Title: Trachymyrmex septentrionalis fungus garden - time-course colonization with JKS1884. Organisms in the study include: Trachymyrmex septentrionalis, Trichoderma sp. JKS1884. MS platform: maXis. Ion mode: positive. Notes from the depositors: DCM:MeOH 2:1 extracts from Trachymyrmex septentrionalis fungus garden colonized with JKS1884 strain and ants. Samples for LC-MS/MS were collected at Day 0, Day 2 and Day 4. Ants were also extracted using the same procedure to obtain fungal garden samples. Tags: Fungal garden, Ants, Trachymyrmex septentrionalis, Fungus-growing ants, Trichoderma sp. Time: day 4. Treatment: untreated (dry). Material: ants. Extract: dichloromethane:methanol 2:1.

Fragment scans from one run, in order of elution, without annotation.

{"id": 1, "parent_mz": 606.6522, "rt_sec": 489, "peaks": [[105.074,2],[109.095,2],[123.080,2],[123.118,2],[151.147,2],[184.069,2],[195.063,2],[227.129,2],[267.276,3],[283.256,2],[296.329,4],[297.325,2],[299.306,2],[300.323,3],[323.293,2],[323.330,9],[366.410,2],[437.236,2],[449.305,2],[465.214,3],[590.645,3],[591.659,2],[604.630,6],[606.654,100]]}

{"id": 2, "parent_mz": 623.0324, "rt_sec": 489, "peaks": [[204.973,5],[269.936,4],[289.944,7],[331.955,10],[351.958,8],[353.955,5],[393.969,19],[413.974,13],[415.973,14],[455.985,16],[457.981,6],[475.993,21],[477.988,41],[478.991,4],[540.005,100],[541.010,11],[558.014,33],[559.023,4],[623.032,83]]}

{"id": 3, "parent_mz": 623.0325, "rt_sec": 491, "peaks": [[125.994,4],[247.932,4],[269.936,5],[287.946,6],[289.943,7],[290.927,5],[309.950,4],[329.960,4],[331.954,10],[333.951,4],[351.958,10],[353.955,6],[373.962,4],[391.975,4],[393.969,24],[413.976,13],[415.971,13],[455.985,20],[457.982,6],[475.992,21],[477.989,38],[478.986,5],[540.006,100],[541.008,12],[558.016,31],[559.016,4],[623.032,93]]}

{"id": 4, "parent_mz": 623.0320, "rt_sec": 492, "peaks": [[269.939,4],[289.942,7],[290.928,4],[331.952,11],[333.949,4],[351.961,6],[353.956,4],[393.970,15],[413.978,11],[415.973,12],[455.987,16],[457.982,6],[475.994,18],[477.988,37],[478.990,4],[540.006,92],[541.007,12],[558.017,28],[559.021,5],[623.032,100]]}

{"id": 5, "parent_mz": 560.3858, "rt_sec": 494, "peaks": [[291.076,7],[347.141,45],[348.141,6],[403.202,100],[404.206,22],[459.265,49],[460.271,14],[515.328,13],[516.327,4]]}

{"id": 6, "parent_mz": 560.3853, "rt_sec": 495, "peaks": [[97.071,6],[136.115,4],[235.098,4],[284.326,6],[291.080,17],[347.140,53],[348.139,6],[403.205,100],[404.202,29],[405.199,6],[459.227,8],[459.265,52],[460.259,16],[515.323,12],[516.335,8]]}

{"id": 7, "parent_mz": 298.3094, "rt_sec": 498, "peaks": [[109.097,7],[158.193,6],[159.164,9],[219.208,5],[227.228,5],[228.236,6],[245.158,7],[280.256,6],[281.232,7],[281.262,5],[298.309,100]]}

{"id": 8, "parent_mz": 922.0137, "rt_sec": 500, "peaks": [[177.131,2],[185.127,2],[259.175,2],[278.995,2],[281.012,5],[315.014,2],[323.944,3],[325.004,13],[325.998,2],[336.192,2],[337.224,2],[364.281,2],[435.319,2],[489.083,3],[573.472,2],[575.515,4],[578.534,2],[599.488,2],[621.482,3],[747.490,2],[790.011,2],[804.538,4],[805.533,3],[806.543,2],[919.639,2],[922.016,100]]}

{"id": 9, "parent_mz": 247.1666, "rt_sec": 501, "peaks": [[121.073,6],[124.088,100],[125.091,5],[148.091,34],[149.092,9],[165.109,4],[189.113,11],[206.137,6]]}

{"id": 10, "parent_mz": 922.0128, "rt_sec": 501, "peaks": [[95.087,2],[163.042,2],[184.073,5],[239.232,2],[241.149,2],[305.962,2],[309.968,2],[321.954,3],[325.000,12],[337.281,3],[378.162,2],[383.257,2],[423.227,2],[431.326,2],[508.582,2],[574.331,2],[575.335,2],[575.501,2],[599.528,2],[603.525,2],[677.991,3],[745.493,2],[790.006,4],[804.561,3],[805.545,3],[831.416,2],[906.810,2],[922.011,100]]}

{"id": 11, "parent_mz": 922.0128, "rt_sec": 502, "peaks": [[107.073,2],[139.122,2],[149.094,2],[184.075,3],[198.028,2],[217.159,2],[223.165,2],[245.935,2],[248.859,2],[281.023,2],[297.004,2],[300.274,2],[301.215,2],[305.984,4],[325.002,14],[326.088,2],[337.264,5],[406.324,2],[530.794,2],[536.605,3],[553.433,2],[599.434,2],[630.379,2],[745.483,3],[804.553,5],[805.553,5],[807.992,2],[922.011,100]]}

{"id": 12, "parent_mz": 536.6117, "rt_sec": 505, "peaks": [[284.331,3],[361.188,2],[362.196,2],[495.297,30],[496.303,8],[497.306,1],[534.598,2],[536.611,100]]}

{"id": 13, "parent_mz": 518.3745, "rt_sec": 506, "peaks": [[249.067,7],[305.129,31],[306.131,5],[361.191,100],[362.195,22],[417.253,35],[418.256,11],[473.317,10]]}

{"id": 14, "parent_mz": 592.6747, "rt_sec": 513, "peaks": [[130.080,1],[159.032,1],[177.127,1],[200.205,1],[219.080,1],[239.233,1],[284.326,1],[286.338,1],[292.189,1],[295.288,1],[296.257,1],[296.316,1],[310.309,2],[322.919,1],[336.364,1],[340.400,3],[341.400,1],[365.399,1],[375.315,1],[419.222,1],[432.230,1],[488.325,1],[550.592,1],[574.630,1],[576.625,1],[590.581,1],[590.665,7],[592.673,100]]}

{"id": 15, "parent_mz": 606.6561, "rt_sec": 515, "peaks": [[137.141,1],[151.145,1],[179.079,2],[183.183,1],[191.178,1],[197.121,1],[203.180,2],[267.270,12],[284.327,3],[285.295,1],[296.331,3],[310.323,2],[323.332,1],[340.402,2],[352.404,3],[356.381,1],[541.485,1],[547.475,2],[565.331,1],[588.624,1],[590.653,4],[591.653,1],[604.627,2],[604.668,2],[606.654,100]]}

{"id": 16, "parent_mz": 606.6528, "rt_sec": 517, "peaks": [[164.932,2],[179.104,2],[208.048,1],[284.337,2],[291.143,1],[296.332,4],[298.308,3],[298.340,2],[300.343,2],[310.338,1],[311.216,1],[323.328,4],[337.203,2],[340.389,2],[359.096,1],[363.166,1],[375.201,2],[484.390,1],[497.279,2],[550.587,2],[558.484,2],[590.619,2],[590.663,1],[591.373,1],[602.547,2],[604.636,4],[604.694,3],[606.654,100]]}

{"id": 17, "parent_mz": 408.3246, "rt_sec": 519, "peaks": [[141.060,2],[145.100,2],[146.102,1],[186.093,1],[188.108,11],[200.148,1],[212.139,1],[213.135,1],[226.159,2],[239.148,1],[242.150,2],[255.164,2],[268.204,2],[310.209,1],[311.224,1],[326.281,1],[337.359,2],[350.283,6],[351.282,4],[352.267,2],[366.264,2],[366.313,3],[367.323,1],[390.323,2],[391.339,1],[392.426,2],[393.422,2],[408.324,100]]}

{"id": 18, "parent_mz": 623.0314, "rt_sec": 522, "peaks": [[287.947,4],[289.943,7],[290.930,5],[291.937,4],[331.954,12],[333.948,5],[351.959,10],[353.955,4],[373.963,4],[393.970,25],[395.970,6],[413.976,18],[415.973,16],[455.987,21],[457.981,8],[475.992,24],[477.988,43],[478.988,6],[540.006,100],[541.007,14],[558.016,37],[623.031,94]]}

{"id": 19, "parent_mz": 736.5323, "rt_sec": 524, "peaks": [[107.090,8],[109.104,13],[120.967,12],[121.100,5],[133.104,5],[137.102,6],[149.137,5],[161.135,5],[164.008,31],[165.017,4],[184.074,20],[185.075,5],[263.236,9],[304.260,10],[335.246,6],[337.269,8],[439.214,5],[575.506,25],[576.520,8],[593.571,6],[597.488,100],[598.417,5],[598.493,32],[599.500,8],[695.425,5],[695.464,11],[696.464,5],[736.535,80]]}

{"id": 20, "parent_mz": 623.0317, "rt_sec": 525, "peaks": [[289.944,8],[331.952,10],[333.952,4],[351.960,9],[393.970,20],[413.976,12],[415.971,15],[455.987,20],[457.982,7],[475.993,20],[477.989,36],[478.984,6],[540.005,98],[541.010,11],[558.016,34],[623.032,100]]}

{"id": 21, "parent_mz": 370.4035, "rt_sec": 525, "peaks": [[97.099,4],[107.064,3],[121.106,4],[134.113,3],[199.971,5],[218.219,3],[240.106,3],[254.292,3],[284.293,3],[284.316,4],[285.295,10],[286.120,3],[300.331,3],[325.313,3],[326.293,3],[326.338,55],[327.346,23],[328.330,3],[352.392,10],[353.402,6],[368.421,17],[370.401,100]]}

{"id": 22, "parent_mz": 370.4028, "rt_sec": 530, "peaks": [[96.088,3],[101.060,3],[121.098,3],[128.149,3],[143.015,4],[147.115,3],[159.083,3],[175.037,3],[177.133,3],[183.206,3],[186.897,4],[200.199,14],[221.105,3],[266.194,3],[266.285,3],[280.299,6],[282.315,6],[284.303,7],[293.290,3],[298.304,12],[326.353,3],[352.347,7],[352.390,23],[353.395,10],[368.208,3],[368.382,31],[368.423,15],[370.403,100]]}

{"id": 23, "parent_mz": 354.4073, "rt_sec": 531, "peaks": [[97.068,2],[144.138,2],[153.052,2],[281.243,2],[282.102,2],[312.326,12],[312.361,7],[313.369,2],[314.303,2],[352.313,2],[352.356,5],[352.384,4],[354.408,100]]}

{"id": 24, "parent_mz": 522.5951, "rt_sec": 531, "peaks": [[133.087,2],[140.147,3],[225.155,2],[239.236,4],[240.267,2],[267.263,6],[268.298,10],[270.314,9],[282.312,3],[284.326,4],[294.213,2],[295.295,3],[296.330,14],[297.244,2],[297.331,5],[298.319,2],[300.324,3],[302.051,3],[319.197,2],[324.352,2],[340.390,5],[504.543,3],[506.553,3],[506.584,3],[507.559,4],[520.470,2],[520.573,14],[522.593,100]]}

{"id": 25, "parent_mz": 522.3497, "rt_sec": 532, "peaks": [[113.134,17],[134.109,17],[135.061,12],[147.097,13],[154.969,14],[173.120,12],[184.074,13],[193.188,13],[213.035,13],[223.102,13],[239.240,32],[240.270,13],[242.275,21],[268.303,59],[269.305,27],[270.310,44],[271.313,12],[272.284,17],[280.270,14],[281.300,12],[282.313,19],[296.332,42],[309.105,14],[356.382,12],[365.175,20],[506.576,13],[520.527,20],[520.582,100]]}

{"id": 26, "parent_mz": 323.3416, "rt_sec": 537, "peaks": [[195.073,6],[207.190,7],[236.144,5],[240.270,6],[260.228,5],[261.899,5],[279.089,7],[309.284,6],[323.340,100]]}

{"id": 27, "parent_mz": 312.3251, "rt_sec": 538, "peaks": [[97.103,1],[98.101,1],[111.118,1],[112.117,2],[124.119,1],[140.147,1],[196.209,1],[212.240,1],[214.218,1],[238.251,1],[252.264,1],[266.283,1],[270.287,1],[294.314,14],[295.320,4],[310.316,1],[312.325,100]]}

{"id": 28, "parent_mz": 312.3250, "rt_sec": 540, "peaks": [[97.105,3],[98.099,5],[111.120,3],[126.134,1],[152.143,1],[182.194,1],[210.219,1],[214.216,1],[224.239,1],[238.260,2],[266.279,1],[281.307,1],[294.314,18],[295.319,3],[310.308,3],[312.324,100]]}

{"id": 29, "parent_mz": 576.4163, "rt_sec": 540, "peaks": [[251.046,17],[307.109,44],[363.170,100],[364.177,21],[419.234,42],[420.234,10],[475.295,10],[476.306,6]]}

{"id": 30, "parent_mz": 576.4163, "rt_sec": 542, "peaks": [[95.091,18],[165.119,18],[217.126,14],[251.040,28],[263.239,18],[270.313,31],[282.323,21],[284.330,15],[296.335,19],[300.322,14],[307.109,49],[309.116,15],[313.216,14],[324.290,38],[325.289,20],[326.381,33],[327.368,18],[333.264,17],[363.170,100],[364.176,25],[419.229,39],[420.243,22],[475.283,21],[562.635,19],[573.049,15],[573.429,16],[574.621,20],[576.424,17]]}

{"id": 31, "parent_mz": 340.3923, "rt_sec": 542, "peaks": [[110.100,1],[270.281,1],[282.317,1],[320.328,2],[321.332,1],[338.341,12],[340.393,100]]}

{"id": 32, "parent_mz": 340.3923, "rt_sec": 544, "peaks": [[100.079,1],[109.106,1],[320.331,2],[321.333,1],[338.340,14],[340.392,100]]}

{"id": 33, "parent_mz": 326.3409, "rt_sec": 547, "peaks": [[97.106,3],[98.065,3],[122.097,3],[153.094,3],[153.872,2],[193.080,3],[235.042,3],[284.294,3],[308.328,3],[309.333,3],[310.303,7],[324.318,3],[326.340,100]]}

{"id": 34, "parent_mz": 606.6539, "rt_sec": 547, "peaks": [[171.132,2],[178.126,2],[195.104,2],[250.226,2],[267.252,3],[275.121,2],[277.229,2],[282.329,3],[284.325,2],[296.339,3],[298.326,3],[312.370,2],[323.331,6],[327.374,2],[338.385,2],[340.398,2],[345.268,2],[352.392,2],[354.378,2],[437.249,2],[538.303,2],[549.462,2],[573.569,2],[590.631,2],[603.488,3],[604.439,2],[604.650,2],[606.653,100]]}

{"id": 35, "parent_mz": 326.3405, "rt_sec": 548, "peaks": [[98.104,6],[188.085,4],[203.107,5],[226.183,4],[226.216,4],[239.250,5],[242.246,4],[280.094,9],[286.307,5],[308.331,16],[326.339,100]]}

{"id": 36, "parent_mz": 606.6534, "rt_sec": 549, "peaks": [[179.155,2],[182.159,1],[211.086,1],[267.264,5],[282.309,3],[284.293,2],[285.340,2],[294.316,2],[295.160,2],[297.329,2],[298.346,2],[323.332,2],[326.377,2],[327.382,1],[340.392,2],[350.370,2],[352.376,3],[355.375,1],[356.384,4],[439.200,2],[517.443,1],[589.492,2],[590.655,2],[603.433,2],[604.545,2],[604.651,6],[604.698,2],[606.654,100]]}

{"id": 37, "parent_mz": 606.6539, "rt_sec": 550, "peaks": [[115.078,2],[122.108,1],[156.171,2],[218.153,2],[267.270,5],[268.271,2],[295.151,2],[296.325,6],[305.288,2],[323.332,9],[324.341,3],[325.289,2],[326.382,2],[340.414,2],[353.272,2],[354.398,2],[356.386,2],[412.206,2],[489.393,2],[503.365,2],[590.654,2],[591.658,2],[603.515,2],[604.231,2],[604.632,5],[604.713,2],[606.654,100]]}

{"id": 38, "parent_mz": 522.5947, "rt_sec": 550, "peaks": [[95.091,3],[99.044,2],[123.083,2],[126.129,2],[231.213,3],[239.238,7],[267.236,3],[267.270,4],[268.301,11],[269.312,3],[270.273,2],[270.311,7],[271.317,2],[284.330,2],[285.332,4],[296.333,14],[313.369,2],[362.198,2],[441.689,2],[506.547,3],[506.572,3],[520.579,9],[522.595,100]]}

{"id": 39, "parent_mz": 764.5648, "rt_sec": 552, "peaks": [[95.087,2],[107.089,1],[111.083,1],[119.092,1],[121.100,2],[135.121,1],[137.096,1],[149.135,2],[164.019,2],[175.147,1],[184.073,5],[229.205,2],[239.237,3],[319.271,2],[337.269,4],[354.266,1],[363.334,1],[575.509,4],[576.506,6],[577.519,1],[588.532,1],[602.543,1],[623.510,8],[624.498,1],[706.616,4],[707.633,2],[735.451,1],[764.563,100]]}

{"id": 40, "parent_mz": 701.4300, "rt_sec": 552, "peaks": [[113.058,1],[121.098,1],[127.144,1],[133.068,1],[139.068,1],[167.058,2],[173.022,1],[175.115,1],[184.071,2],[191.183,1],[238.246,1],[240.139,1],[311.001,1],[340.400,1],[354.416,1],[355.062,2],[359.020,1],[397.391,1],[429.093,1],[510.599,1],[516.474,1],[520.413,1],[522.539,1],[523.547,1],[546.397,1],[605.539,1],[637.571,1],[701.429,100]]}

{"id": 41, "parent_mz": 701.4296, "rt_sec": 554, "peaks": [[120.092,4],[121.104,5],[134.067,4],[163.155,4],[178.166,3],[202.076,4],[231.101,4],[251.092,4],[252.264,5],[265.249,4],[289.141,4],[319.222,9],[326.372,3],[357.051,4],[511.378,4],[516.466,4],[540.516,4],[591.413,3],[601.498,6],[655.380,4],[681.612,5],[699.351,3],[699.417,6],[701.431,100]]}

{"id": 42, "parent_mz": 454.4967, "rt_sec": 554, "peaks": [[187.037,11],[282.313,6],[300.326,100],[301.328,14],[452.518,47]]}

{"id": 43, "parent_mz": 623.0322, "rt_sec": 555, "peaks": [[269.937,4],[287.947,4],[289.944,7],[290.926,6],[331.954,11],[333.947,4],[351.961,10],[353.954,5],[391.972,5],[393.970,23],[395.968,6],[413.975,15],[415.973,16],[455.988,19],[457.981,8],[475.991,20],[477.990,39],[478.981,4],[540.005,100],[541.007,13],[558.016,34],[559.020,6],[620.698,4],[623.032,93]]}

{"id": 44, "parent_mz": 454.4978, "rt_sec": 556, "peaks": [[187.036,11],[282.318,6],[300.325,100],[301.330,24],[452.517,41]]}

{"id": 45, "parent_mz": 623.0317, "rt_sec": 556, "peaks": [[269.937,5],[289.943,6],[291.939,5],[331.950,9],[333.954,5],[351.960,9],[353.955,6],[393.968,24],[395.966,4],[413.976,13],[415.973,16],[455.988,20],[457.985,6],[475.994,24],[477.989,45],[540.005,96],[541.008,12],[558.018,32],[620.712,4],[623.032,100]]}

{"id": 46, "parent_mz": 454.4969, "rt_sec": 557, "peaks": [[282.313,6],[300.325,100],[301.328,26],[452.518,35]]}

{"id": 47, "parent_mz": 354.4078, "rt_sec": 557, "peaks": [[312.362,1],[352.360,1],[354.408,100]]}

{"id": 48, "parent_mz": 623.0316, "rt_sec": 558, "peaks": [[269.937,4],[287.946,6],[289.943,7],[290.927,5],[291.936,6],[329.955,4],[331.952,11],[333.948,4],[351.961,9],[353.954,5],[373.962,4],[393.970,21],[413.977,15],[415.970,12],[455.985,18],[457.982,7],[475.994,21],[477.988,36],[540.006,100],[541.008,14],[558.017,34],[620.703,4],[623.032,82]]}

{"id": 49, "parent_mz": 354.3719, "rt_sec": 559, "peaks": [[312.362,1],[354.372,100]]}

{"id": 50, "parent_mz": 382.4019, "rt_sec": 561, "peaks": [[186.186,4],[226.215,3],[242.245,3],[267.270,5],[282.311,7],[283.315,4],[326.339,3],[338.372,4],[339.383,4],[340.355,62],[341.356,12],[342.361,5],[380.389,10],[382.403,100]]}

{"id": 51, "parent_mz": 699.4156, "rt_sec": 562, "peaks": [[105.071,4],[109.100,4],[111.119,5],[119.087,5],[121.104,4],[136.127,4],[139.112,4],[147.984,5],[155.016,4],[175.146,5],[176.149,4],[193.098,4],[203.177,5],[221.062,4],[256.127,4],[263.236,4],[286.991,5],[297.093,4],[337.278,5],[532.474,4],[535.037,4],[599.494,4],[622.352,4],[673.489,5],[680.459,4],[695.619,4],[697.644,5],[699.415,100]]}
